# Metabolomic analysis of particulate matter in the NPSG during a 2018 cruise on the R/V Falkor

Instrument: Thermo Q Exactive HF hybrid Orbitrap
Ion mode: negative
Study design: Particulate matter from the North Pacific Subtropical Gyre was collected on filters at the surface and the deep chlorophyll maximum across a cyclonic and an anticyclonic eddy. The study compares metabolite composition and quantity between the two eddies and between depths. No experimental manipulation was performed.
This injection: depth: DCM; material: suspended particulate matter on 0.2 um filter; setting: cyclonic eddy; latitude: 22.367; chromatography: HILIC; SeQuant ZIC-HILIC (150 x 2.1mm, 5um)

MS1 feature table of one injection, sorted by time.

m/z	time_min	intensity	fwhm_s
125.035	7.77	1.1e5	6
293.176	7.77	8.6e4	26
107.043	7.78	1.8e5	9
100.052	7.78	9.7e4	8
65.013	7.80	4.0e5	10
94.913	7.80	3.1e5	32
65.997	7.80	2.2e5	8
122.035	7.80	1.9e5	8
267.736	7.80	1.8e5	47
95.024	7.80	1.7e5	9
108.019	7.80	1.3e5	6
146.071	7.80	1.2e5	5
296.689	7.80	1.1e5	4
123.901	7.81	2.1e5	13
60.974	7.81	1.7e5	28
241.108	7.81	1.4e5	19
256.236	7.81	1.2e5	9
105.959	7.83	2.6e5	31
150.066	7.83	2.4e5	12
261.729	7.83	1.5e5	12
149.994	7.84	1.5e5	40
83.049	7.84	1.3e5	6
226.761	7.84	1.3e5	16
84.008	7.84	1.1e5	5
259.732	7.86	4.4e5	12
128.034	7.86	1.2e5	41
61.024	7.86	1.2e5	8
253.093	7.86	1.2e5	11
137.940	7.86	1.1e5	44
224.763	7.87	4.8e5	42
257.734	7.87	4.2e5	11
191.056	7.87	1.4e5	44
60.975	7.87	1.4e5	37
335.172	7.87	1.3e5	8
165.018	7.87	1.0e5	24
261.098	7.87	9.3e4	21
61.003	7.89	2.3e5	7
255.736	7.89	2.1e5	9
60.016	7.89	1.0e5	9
120.056	7.90	3.8e5	5
118.040	7.90	2.9e5	12
61.002	7.92	5.6e5	6
61.009	7.92	1.5e5	22
136.891	7.92	1.1e5	25
355.862	7.94	9.8e4	18
315.145	7.94	9.1e4	21
223.894	7.95	1.2e5	16
434.835	7.95	1.1e5	26
211.786	7.95	9.5e4	16
356.858	7.97	3.9e5	27
176.817	7.97	3.4e5	18
134.894	7.97	2.9e5	37
215.781	7.97	1.5e5	20
117.018	7.97	8.5e4	16
178.815	7.98	4.8e5	21
213.784	7.98	1.9e5	16
89.023	7.98	1.2e5	38
219.898	7.98	9.9e4	22
201.858	7.98	9.6e4	10
374.869	8.00	5.5e5	17
358.856	8.00	4.2e5	54
180.812	8.00	2.2e5	23
61.027	8.00	1.9e5	26
436.833	8.01	1.3e5	18
231.124	8.01	8.2e4	45
92.024	8.03	3.6e5	6
222.784	8.03	3.2e5	22
201.113	8.03	2.7e5	47
136.051	8.03	2.2e5	9
122.035	8.03	2.1e5	10
110.035	8.03	2.0e5	10
81.045	8.03	1.7e5	17
75.993	8.03	9.3e4	5
296.891	8.03	9.2e4	25
284.268	8.03	9.1e4	6
131.035	8.04	3.1e5	7
163.062	8.04	2.7e5	6
221.895	8.04	2.0e5	59
111.055	8.04	1.2e5	15
114.019	8.04	1.0e5	13
158.844	8.06	4.0e5	36
189.040	8.06	1.3e5	57
74.961	8.06	1.2e5	21
203.056	8.06	1.0e5	20
287.114	8.06	9.1e4	29
216.791	8.07	6.5e5	19
376.867	8.07	5.9e5	18
162.840	8.07	4.0e5	35
375.869	8.07	2.5e5	18
221.787	8.07	1.6e5	18
347.172	8.07	9.2e4	32
61.036	8.09	1.8e5	8
108.936	8.09	9.2e4	45
220.894	8.09	7.2e4	13
68.013	8.10	3.3e5	5
175.839	8.10	2.7e5	24
65.997	8.10	1.8e5	8
288.909	8.10	1.7e5	15
95.024	8.10	1.6e5	13
125.035	8.10	1.5e5	19
